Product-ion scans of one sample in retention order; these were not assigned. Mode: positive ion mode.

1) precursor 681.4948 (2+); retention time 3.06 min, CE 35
133.0858[1.00];173.4620[0.94]
177.1123[0.65];199.1255[0.18]
221.1383[0.33];265.1654[0.14]
341.3431[0.23];385.3678[0.18]
681.4957[0.18];767.4640[0.17]
916.5697[0.15];992.7481[0.14]
1080.7959[0.20];1081.7960[0.16]

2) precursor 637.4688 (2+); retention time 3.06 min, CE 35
117.0908[0.17];133.0858[1.00]
173.4545[0.31];173.4642[0.39]
177.1121[0.51];178.1151[0.10]
199.1252[0.14];221.1383[0.31]
341.3418[0.17];353.2174[0.09]
397.2452[0.11];784.4859[0.09]
916.5671[0.09];993.7458[0.11]

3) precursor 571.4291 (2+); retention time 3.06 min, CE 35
117.0907[0.11];133.0859[0.96]
146.0937[0.07];173.4608[1.00]
177.1122[0.45];199.1253[0.11]
221.1383[0.32];265.1638[0.07]
309.1911[0.15];341.3427[0.08]
385.3678[0.10];554.4335[0.17]
635.3832[0.08];679.4125[0.11]

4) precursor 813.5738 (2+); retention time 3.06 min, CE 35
155.0993[0.16];173.4544[0.73]
173.4639[1.00];177.1121[0.45]
184.0733[0.20];221.1384[0.19]
309.1918[0.14];390.2500[0.17]
426.2391[0.14];601.2961[0.14]
808.0704[0.14];813.5729[0.27]
902.6040[0.15];1345.9437[0.16]

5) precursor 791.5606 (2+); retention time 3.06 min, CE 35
133.0859[1.00];173.4551[0.82]
173.4648[0.65];177.1123[0.51]
184.0732[0.59];221.1387[0.21]
364.7422[0.18];385.3698[0.19]
386.2435[0.15];762.5054[0.15]
770.4542[0.15];791.5596[0.28]
842.1808[0.15];1212.8774[0.17]

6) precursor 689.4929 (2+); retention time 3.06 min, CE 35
133.0858[1.00];147.3306[0.10]
147.3405[0.15];147.3502[0.20]
147.3604[0.28];147.3700[0.13]
147.3787[0.12];173.4606[0.70]
177.1123[0.33];221.1382[0.21]
352.2239[0.11];514.6775[0.11]
822.6640[0.10];1287.2675[0.14]

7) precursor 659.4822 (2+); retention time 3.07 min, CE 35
117.0909[0.18];133.0858[1.00]
173.4580[0.31];177.1121[0.65]
199.1254[0.21];221.1384[0.37]
283.1753[0.11];309.1908[0.11]
341.3418[0.16];353.2179[0.11]
385.3676[0.12];828.5170[0.11]
1036.7699[0.15];1080.7972[0.14]

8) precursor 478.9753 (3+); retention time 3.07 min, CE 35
133.0859[0.48];173.4534[0.19]
173.4619[1.00];177.1125[0.21]
187.8765[0.12];199.1253[0.12]
221.1386[0.13];290.3987[0.11]
333.5556[0.11];367.4886[0.11]
444.3853[0.23];466.6564[0.11]
582.0063[0.12];642.7549[0.12]

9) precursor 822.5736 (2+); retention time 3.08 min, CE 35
173.4530[0.23];173.4625[1.00]
177.1121[0.37];221.1384[0.10]
277.2155[0.15];313.3090[0.11]
437.7414[0.11];506.3869[0.12]
587.4678[0.14];645.4736[0.12]
769.5603[0.16];850.5002[0.09]
858.1539[0.10];1376.7314[0.11]

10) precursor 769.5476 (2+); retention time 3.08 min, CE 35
133.0859[1.00];134.0893[0.20]
173.4564[0.89];173.4657[0.29]
177.1119[0.37];221.1388[0.20]
227.1278[0.23];341.3419[0.23]
453.2496[0.27];471.2594[0.18]
509.3860[0.31];723.6543[0.15]
771.0505[0.43];771.4966[0.33]

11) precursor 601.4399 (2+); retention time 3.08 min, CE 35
117.0909[0.21];133.0858[1.00]
134.0893[0.19];173.4538[0.41]
173.4635[0.91];177.1121[0.41]
178.1151[0.12];221.1382[0.25]
243.1516[0.15];313.3087[0.15]
332.4656[0.13];977.1124[0.13]
1037.5298[0.14];1129.9491[0.12]

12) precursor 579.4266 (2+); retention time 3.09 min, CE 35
117.0908[0.20];133.0858[1.00]
173.4543[0.23];173.4638[0.42]
177.1122[0.45];221.1382[0.30]
243.1519[0.13];265.1642[0.13]
313.3105[0.11];450.2752[0.24]
635.3841[0.11];740.4595[0.12]
876.6613[0.13];1009.7491[0.12]

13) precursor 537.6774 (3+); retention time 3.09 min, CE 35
173.4556[1.00];173.4650[0.63]
177.1123[0.34];184.0734[0.34]
221.1388[0.34];221.7885[0.22]
243.1526[0.19];255.0628[0.17]
304.6541[0.17];337.0834[0.20]
477.3163[0.26];901.1058[0.19]
1228.0520[0.20];1397.3058[0.26]

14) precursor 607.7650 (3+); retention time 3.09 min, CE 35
147.3422[0.24];147.3525[0.37]
147.3620[0.39];173.4575[1.00]
177.1121[0.83];199.1250[0.29]
283.1753[0.27];353.2190[0.21]
547.3605[0.23];591.3588[0.27]
1011.6213[0.20];1168.8486[0.32]
1169.8508[0.23];1649.8253[0.20]

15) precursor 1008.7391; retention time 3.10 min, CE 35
109.1009[1.00];121.1007[0.47]
132.0712[0.62];133.0858[0.74]
177.8694[0.58];179.0723[0.54]
200.9238[0.55];281.7002[0.60]
283.1772[0.68];293.2116[0.98]
319.7323[0.51];638.0222[0.64]
879.8361[0.59];986.9283[0.70]

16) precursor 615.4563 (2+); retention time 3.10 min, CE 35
117.0909[0.15];133.0858[1.00]
147.3544[0.12];173.4591[0.30]
177.1121[0.55];221.1383[0.26]
341.3415[0.12];353.2183[0.10]
472.2885[0.12];480.8017[0.08]
607.4435[0.09];740.4648[0.09]
784.4872[0.10];828.5122[0.11]

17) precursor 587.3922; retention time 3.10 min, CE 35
87.0440[0.03];89.0596[0.08]
127.8812[0.02];133.0857[0.06]
249.1100[0.06];280.1713[0.02]
301.2234[0.02];463.7613[0.02]
517.5066[0.03];582.1703[0.02]
587.3924[1.00]

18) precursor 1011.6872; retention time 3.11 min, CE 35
127.9817[0.09];129.0157[0.08]
131.0261[0.07];133.0858[0.14]
187.0100[0.09];517.6972[0.11]
923.5806[0.17];1011.6752[1.00]

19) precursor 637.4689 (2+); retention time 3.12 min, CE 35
117.0909[0.13];133.0858[1.00]
173.4539[0.13];173.4633[0.29]
177.1121[0.47];199.1254[0.25]
221.1382[0.33];229.6518[0.10]
283.1749[0.10];341.3417[0.14]
353.2177[0.12];494.3009[0.11]
1036.7625[0.11];1124.8239[0.09]

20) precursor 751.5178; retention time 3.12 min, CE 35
89.0596[0.02];115.9413[0.02]
142.9430[0.02];184.0738[0.02]
187.7784[0.02];226.0281[0.03]
373.2904[0.03];601.1749[0.03]
751.5190[1.00]

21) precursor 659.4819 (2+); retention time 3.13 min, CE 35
117.0907[0.19];131.0699[0.09]
133.0858[1.00];164.7890[0.08]
173.4589[0.99];177.1122[0.47]
199.1253[0.13];221.1379[0.29]
265.1634[0.14];341.3427[0.11]
353.2165[0.14];377.8055[0.11]
872.5443[0.10];1125.8363[0.09]

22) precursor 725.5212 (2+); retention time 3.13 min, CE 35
133.0858[1.00];134.0891[0.14]
147.3584[0.19];173.4579[0.38]
177.1120[0.56];178.1154[0.12]
199.1254[0.17];221.1382[0.25]
341.3422[0.11];353.2165[0.10]
453.2489[0.46];467.3744[0.25]
537.3786[0.18];718.0120[0.12]

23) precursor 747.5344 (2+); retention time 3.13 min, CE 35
133.0858[1.00];162.3907[0.11]
173.4553[0.92];173.4650[0.60]
177.1120[0.48];203.6929[0.12]
206.7617[0.11];219.0857[0.11]
221.1391[0.26];249.7444[0.14]
272.8822[0.12];338.7213[0.15]
452.5103[0.14];1241.4930[0.16]

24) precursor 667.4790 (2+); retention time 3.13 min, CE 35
133.0858[0.48];173.4543[0.61]
173.4638[1.00];177.1121[0.35]
221.1385[0.16];221.6406[0.12]
432.7400[0.14];587.4647[0.23]
615.4981[0.56];633.5129[0.14]
653.1570[0.13];659.4662[0.12]
858.7439[0.13];1000.1851[0.14]

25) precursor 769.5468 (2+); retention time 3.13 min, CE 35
133.0858[0.78];173.4554[1.00]
173.4649[0.81];177.1124[0.29]
221.1383[0.19];275.8595[0.18]
282.0482[0.16];290.0898[0.20]
326.4942[0.16];453.2466[0.16]
726.7826[0.21];976.8614[0.19]
1036.1443[0.19];1513.4154[0.20]

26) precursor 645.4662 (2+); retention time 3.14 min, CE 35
117.0912[0.16];133.0858[0.98]
173.4541[0.49];173.4636[1.00]
177.1120[0.56];182.2332[0.19]
221.1389[0.19];226.0393[0.16]
290.5130[0.16];313.3105[0.20]
332.9290[0.16];383.8466[0.18]
536.3672[0.17];611.4470[0.16]

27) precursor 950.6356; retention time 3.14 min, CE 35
133.0858[0.07];203.1064[0.12]
245.0210[0.04];259.1691[1.00]
278.8655[0.04];282.0157[0.05]
293.2115[0.05];603.4611[0.06]
619.4547[0.05];620.4582[0.06]
629.4782[0.07];648.2614[0.05]
722.4881[0.07];893.3264[0.05]

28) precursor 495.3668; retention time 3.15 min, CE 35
71.0855[0.01];83.0856[0.02]
89.0595[0.04];100.0105[0.01]
133.0859[0.04];140.0933[0.01]
177.1121[0.02];200.2466[0.01]
221.2053[0.01];242.2062[0.01]
460.4702[0.01];495.3664[1.00]

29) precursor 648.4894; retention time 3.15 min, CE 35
81.0698[0.12];89.0596[0.18]
95.1128[0.12];133.0853[0.17]
163.8539[0.13];210.1523[0.11]
374.8366[0.13];376.6584[0.11]
449.7800[0.12];613.4835[0.20]
648.4909[1.00]

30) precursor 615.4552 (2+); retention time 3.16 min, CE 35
117.0908[0.17];133.0857[0.93]
173.4609[1.00];177.1120[0.64]
199.1249[0.26];221.1383[0.42]
341.3415[0.22];696.4394[0.14]
723.4443[0.13];784.4875[0.18]
808.2896[0.11];992.7394[0.14]
1036.7688[0.14];1170.1010[0.12]

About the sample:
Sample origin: Homo sapiens
MS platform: Obitrap ID-X Tribrid
Sample: material: tibial bone; clinical group: deceased body donor; time: 2-10 days (fresh, pre-placement); decomposition stage: Fresh; method: reversed-phase C18, positive ESI, lipidomics
Project: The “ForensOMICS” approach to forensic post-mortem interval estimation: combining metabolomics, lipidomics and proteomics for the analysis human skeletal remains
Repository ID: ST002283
